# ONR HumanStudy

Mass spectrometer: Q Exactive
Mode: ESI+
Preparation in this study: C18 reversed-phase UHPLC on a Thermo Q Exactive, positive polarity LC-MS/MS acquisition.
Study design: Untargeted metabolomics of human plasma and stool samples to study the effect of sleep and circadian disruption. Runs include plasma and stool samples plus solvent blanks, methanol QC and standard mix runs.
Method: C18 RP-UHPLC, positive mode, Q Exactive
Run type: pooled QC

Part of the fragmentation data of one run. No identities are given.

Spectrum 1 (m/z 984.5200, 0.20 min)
<peaks>
69.0713 / 2
71.0861 / 3
81.0705 / 5
86.0964 / 47
87.1004 / 2
95.0860 / 4
97.1015 / 2
146.9818 / 100
167.0573 / 3
184.0752 / 5
202.7928 / 2
243.7304 / 2
356.2193 / 2
373.3362 / 3
482.1589 / 2
576.5151 / 3
597.4955 / 11
721.4872 / 4
780.5676 / 12
781.5598 / 3
829.8842 / 3
965.4575 / 3
</peaks>

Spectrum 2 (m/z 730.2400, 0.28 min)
<peaks>
86.0964 / 2
91.0573 / 2
163.0624 / 1
181.0710 / 4
184.0734 / 21
223.0633 / 2
225.0426 / 1
237.0571 / 5
237.0791 / 100
238.0798 / 18
239.0803 / 5
299.0616 / 1
311.0972 / 3
</peaks>

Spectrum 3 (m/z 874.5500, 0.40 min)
<peaks>
52.0627 / 2
57.0706 / 3
67.0549 / 4
69.0703 / 2
81.0706 / 3
85.1018 / 4
86.0964 / 45
90.0569 / 2
95.0864 / 6
146.9818 / 100
184.0734 / 63
231.7699 / 2
252.1089 / 3
282.9022 / 3
285.3430 / 3
625.5223 / 3
</peaks>

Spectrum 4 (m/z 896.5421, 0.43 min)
<peaks>
51.9994 / 1
57.0706 / 3
63.9308 / 2
67.0551 / 8
69.0706 / 2
71.0736 / 2
71.0862 / 3
81.0705 / 4
86.0965 / 53
91.0545 / 2
95.0864 / 8
109.1021 / 2
117.0710 / 2
146.9818 / 100
184.0734 / 16
205.1971 / 2
471.2742 / 2
645.4814 / 17
646.4908 / 3
769.4908 / 3
771.4922 / 2
</peaks>

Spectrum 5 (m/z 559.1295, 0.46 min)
<peaks>
76.9803 / 2
91.0576 / 3
123.8818 / 2
210.8525 / 2
331.7651 / 3
347.0471 / 2
357.0726 / 4
358.0723 / 3
359.0727 / 3
507.0747 / 2
559.1302 / 100
</peaks>

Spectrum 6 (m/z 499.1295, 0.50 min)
<peaks>
51.0071 / 3
59.9189 / 4
87.0447 / 8
90.9773 / 9
142.0868 / 4
158.9657 / 10
180.9704 / 4
184.0248 / 4
303.8058 / 4
359.1889 / 5
499.1279 / 100
</peaks>

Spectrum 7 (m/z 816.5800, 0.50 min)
<peaks>
55.0547 / 3
57.0703 / 4
60.0813 / 2
67.0550 / 2
69.0701 / 5
71.0732 / 2
71.0857 / 3
81.0699 / 2
83.0856 / 4
85.1013 / 2
86.0964 / 30
87.1004 / 2
95.0854 / 2
97.1012 / 5
104.1078 / 1
109.1020 / 1
111.1178 / 1
124.9998 / 5
146.9818 / 28
184.0734 / 100
185.0770 / 7
186.0807 / 2
633.5347 / 2
635.5118 / 1
757.5237 / 2
</peaks>

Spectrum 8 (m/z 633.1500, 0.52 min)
<peaks>
62.9670 / 3
73.0475 / 4
91.0572 / 30
93.0547 / 7
142.0673 / 3
170.1748 / 3
224.0666 / 4
225.0643 / 6
264.2716 / 14
265.2744 / 4
266.2882 / 4
287.0113 / 13
288.0081 / 4
301.0604 / 6
302.0649 / 4
303.0611 / 5
324.3224 / 4
357.0750 / 16
358.0747 / 16
359.0718 / 15
633.1485 / 100
</peaks>

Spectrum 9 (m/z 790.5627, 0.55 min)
<peaks>
57.0703 / 2
60.0812 / 2
67.0551 / 1
69.0708 / 1
71.0738 / 1
71.0857 / 2
81.0700 / 2
83.0861 / 1
86.0964 / 21
95.0855 / 2
104.1080 / 1
109.1023 / 1
124.9998 / 4
146.9818 / 19
184.0733 / 100
185.0768 / 3
597.4910 / 2
</peaks>

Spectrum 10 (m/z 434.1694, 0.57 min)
<peaks>
163.0625 / 5
181.0709 / 14
182.0726 / 2
237.0790 / 100
238.0796 / 22
239.0805 / 8
299.0671 / 2
385.1168 / 3
</peaks>

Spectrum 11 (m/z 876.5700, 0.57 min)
<peaks>
67.0548 / 4
69.0703 / 3
71.0739 / 3
79.0553 / 3
81.0703 / 4
85.1017 / 5
86.0964 / 46
95.0863 / 4
97.1019 / 4
101.1049 / 3
146.9818 / 90
184.0734 / 100
185.0798 / 3
240.0519 / 3
307.8234 / 3
512.3376 / 4
537.3883 / 3
625.5193 / 6
777.6574 / 3
</peaks>

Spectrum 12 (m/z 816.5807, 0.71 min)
<peaks>
55.0547 / 1
57.0703 / 3
60.0812 / 2
67.0545 / 1
69.0701 / 3
71.0732 / 1
71.0857 / 2
81.0699 / 2
83.0855 / 2
85.1012 / 1
86.0964 / 22
87.0997 / 1
95.0854 / 2
97.1011 / 2
104.1069 / 2
124.9999 / 4
146.9818 / 18
184.0734 / 100
185.0769 / 8
186.0778 / 2
</peaks>

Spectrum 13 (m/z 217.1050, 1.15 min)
<peaks>
55.9351 / 2
70.0657 / 2
73.0291 / 3
86.0607 / 2
87.0445 / 2
88.9690 / 3
90.9476 / 9
90.9723 / 2
111.0454 / 2
114.9724 / 2
126.0921 / 2
128.9506 / 24
135.9466 / 2
146.9615 / 20
153.9390 / 3
154.9431 / 2
155.0721 / 6
158.0831 / 7
172.0978 / 2
172.9536 / 12
176.9349 / 6
176.9497 / 2
176.9718 / 80
177.9700 / 15
190.9657 / 7
193.9506 / 9
194.9437 / 100
194.9824 / 35
195.9437 / 13
195.9809 / 6
198.1158 / 6
199.9979 / 2
200.1281 / 71
201.1334 / 2
212.9579 / 6
217.1050 / 29
</peaks>

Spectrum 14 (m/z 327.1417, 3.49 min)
<peaks>
121.0635 / 4
197.0820 / 4
263.9045 / 100
264.9076 / 14
267.8869 / 4
271.9236 / 3
280.1667 / 3
281.9200 / 17
286.9250 / 20
303.3273 / 4
</peaks>

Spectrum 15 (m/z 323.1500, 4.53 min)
<peaks>
57.0704 / 5
72.0815 / 5
83.0221 / 7
108.9354 / 6
177.8524 / 6
236.9188 / 6
251.1281 / 11
277.2102 / 6
323.1463 / 100
</peaks>

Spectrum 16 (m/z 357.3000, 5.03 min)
<peaks>
57.0705 / 3
60.0814 / 4
67.0549 / 3
69.0706 / 4
71.0862 / 5
81.0703 / 3
83.0858 / 3
86.0965 / 16
95.0860 / 4
99.1015 / 2
104.0966 / 2
109.1019 / 5
125.0013 / 10
184.0733 / 100
185.0787 / 5
236.2407 / 18
264.2678 / 38
265.2754 / 10
</peaks>

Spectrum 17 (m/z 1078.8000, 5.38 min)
<peaks>
57.0706 / 4
67.0546 / 2
69.0705 / 2
71.0736 / 1
71.0861 / 2
81.0706 / 5
83.0861 / 1
85.1016 / 2
86.0964 / 35
95.0863 / 5
109.1020 / 2
123.1179 / 2
146.9817 / 100
164.9940 / 1
184.0761 / 7
433.6762 / 1
575.5099 / 2
576.5137 / 1
597.4879 / 12
598.5023 / 4
721.4922 / 6
780.5506 / 11
781.5533 / 2
</peaks>

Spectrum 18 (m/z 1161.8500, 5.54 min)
<peaks>
57.0706 / 2
60.0815 / 2
71.0863 / 2
81.0706 / 2
86.0963 / 26
87.1003 / 1
95.0862 / 2
109.1019 / 1
124.9998 / 4
146.9817 / 30
184.0732 / 100
185.0767 / 5
</peaks>

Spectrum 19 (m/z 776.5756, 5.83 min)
<peaks>
69.0704 / 2
71.0958 / 1
81.0703 / 4
83.0859 / 2
85.1017 / 2
86.0963 / 16
91.0579 / 10
95.0859 / 2
107.0858 / 2
111.0062 / 2
125.0013 / 2
146.9835 / 9
184.0734 / 100
185.0767 / 12
285.0118 / 2
299.0638 / 6
355.0740 / 7
356.0756 / 2
359.0316 / 3
385.2765 / 4
387.2920 / 2
476.0245 / 2
479.8365 / 2
604.5610 / 2
623.5642 / 2
</peaks>

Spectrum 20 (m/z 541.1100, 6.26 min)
<peaks>
73.0469 / 18
75.0443 / 5
91.0572 / 39
92.0574 / 5
93.0542 / 13
149.0446 / 13
150.0475 / 5
151.0434 / 13
167.0553 / 44
168.0583 / 22
169.0545 / 40
170.0561 / 6
225.0639 / 5
227.0439 / 5
239.0946 / 6
241.0966 / 9
242.0932 / 6
283.0500 / 7
287.0295 / 4
299.0600 / 24
300.0608 / 32
301.0254 / 5
301.0582 / 100
302.0582 / 57
303.0558 / 61
304.0562 / 15
346.9737 / 11
347.9748 / 8
348.9714 / 12
361.0309 / 5
362.0327 / 5
363.0241 / 7
418.0344 / 6
419.0333 / 14
420.0321 / 6
507.1060 / 6
</peaks>

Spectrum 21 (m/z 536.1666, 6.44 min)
<peaks>
73.0437 / 2
73.0475 / 8
89.0381 / 1
89.9322 / 1
91.0573 / 31
91.9231 / 1
98.0856 / 1
105.8583 / 1
112.9742 / 1
116.9219 / 2
149.0448 / 14
167.0554 / 47
168.0570 / 6
221.0876 / 2
223.0660 / 3
225.0460 / 6
239.0984 / 7
240.0985 / 2
268.7415 / 2
281.0501 / 10
281.2977 / 3
282.0540 / 2
282.2781 / 11
283.0313 / 4
299.0301 / 4
299.0608 / 100
300.0616 / 28
301.0639 / 8
344.9822 / 11
345.9817 / 2
359.0352 / 7
360.0336 / 2
415.0460 / 10
416.0429 / 2
</peaks>

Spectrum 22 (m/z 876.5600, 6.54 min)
<peaks>
57.0707 / 5
67.0551 / 5
69.0704 / 1
71.0737 / 2
71.0863 / 5
79.0550 / 1
81.0708 / 6
83.0861 / 3
85.1019 / 1
86.0964 / 47
87.1004 / 2
93.0704 / 1
95.0865 / 7
107.0862 / 2
109.1020 / 2
117.8570 / 1
121.1025 / 2
123.1181 / 1
137.1334 / 1
146.9818 / 100
147.1181 / 1
147.9864 / 2
184.0735 / 34
371.7957 / 1
390.0598 / 1
440.4023 / 1
603.5430 / 2
625.5146 / 11
626.5256 / 2
749.5226 / 5
750.5284 / 2
808.5785 / 9
809.5914 / 2
</peaks>

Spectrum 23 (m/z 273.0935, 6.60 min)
<peaks>
73.9308 / 1
87.0446 / 2
150.1042 / 3
273.0938 / 100
</peaks>

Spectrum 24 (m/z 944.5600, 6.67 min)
<peaks>
57.0705 / 5
67.0549 / 4
69.0706 / 2
71.0862 / 3
81.0708 / 12
83.0864 / 3
86.0964 / 39
91.9235 / 2
95.0861 / 4
100.9242 / 2
109.1017 / 2
129.8415 / 2
146.9817 / 100
184.0755 / 3
246.1821 / 2
505.4976 / 2
507.1275 / 3
625.5270 / 11
626.5309 / 9
712.8335 / 3
808.6041 / 4
871.7816 / 2
</peaks>

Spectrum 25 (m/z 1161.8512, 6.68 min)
<peaks>
67.0551 / 3
86.0964 / 35
114.1252 / 3
146.9818 / 47
184.0733 / 100
481.8881 / 3
597.4953 / 4
689.0412 / 3
748.1152 / 4
974.2737 / 5
</peaks>

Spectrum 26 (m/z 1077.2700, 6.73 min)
<peaks>
73.0470 / 24
91.0573 / 100
92.0574 / 8
93.0550 / 12
114.0739 / 5
146.9820 / 17
149.0467 / 8
167.0554 / 23
168.0580 / 4
169.0542 / 7
223.0654 / 4
225.0460 / 11
226.0457 / 4
227.0430 / 4
239.0957 / 6
285.0142 / 17
286.0142 / 10
287.0061 / 17
288.0093 / 6
299.0606 / 21
300.0608 / 19
301.0583 / 19
302.0646 / 4
355.0709 / 24
356.0714 / 22
357.0683 / 29
358.0678 / 15
359.0330 / 13
359.0711 / 8
360.0284 / 14
361.0262 / 22
362.0332 / 9
371.1049 / 6
372.1051 / 4
373.1024 / 4
431.0928 / 7
</peaks>

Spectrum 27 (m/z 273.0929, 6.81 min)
<peaks>
58.0767 / 1
65.9938 / 2
91.0151 / 1
95.9470 / 1
150.1044 / 2
273.0937 / 100
</peaks>

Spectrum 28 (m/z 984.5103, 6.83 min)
<peaks>
57.0705 / 4
67.0548 / 3
81.0703 / 5
85.1018 / 3
86.0965 / 31
91.0579 / 7
146.9818 / 100
167.0571 / 11
305.1240 / 3
400.4046 / 3
417.3892 / 3
448.8809 / 3
576.5093 / 4
597.4902 / 10
716.8257 / 4
721.4861 / 4
780.5551 / 4
781.5701 / 4
</peaks>

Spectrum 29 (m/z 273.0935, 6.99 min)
<peaks>
150.1040 / 2
273.0939 / 100
</peaks>

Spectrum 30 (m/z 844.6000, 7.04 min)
<peaks>
57.0705 / 4
69.0707 / 4
71.0864 / 4
81.0706 / 3
85.1022 / 3
86.0964 / 31
91.9225 / 3
96.0013 / 3
146.9820 / 37
158.9843 / 3
184.0734 / 100
185.0797 / 3
193.0506 / 2
426.8023 / 4
801.3061 / 3
822.7477 / 3
</peaks>
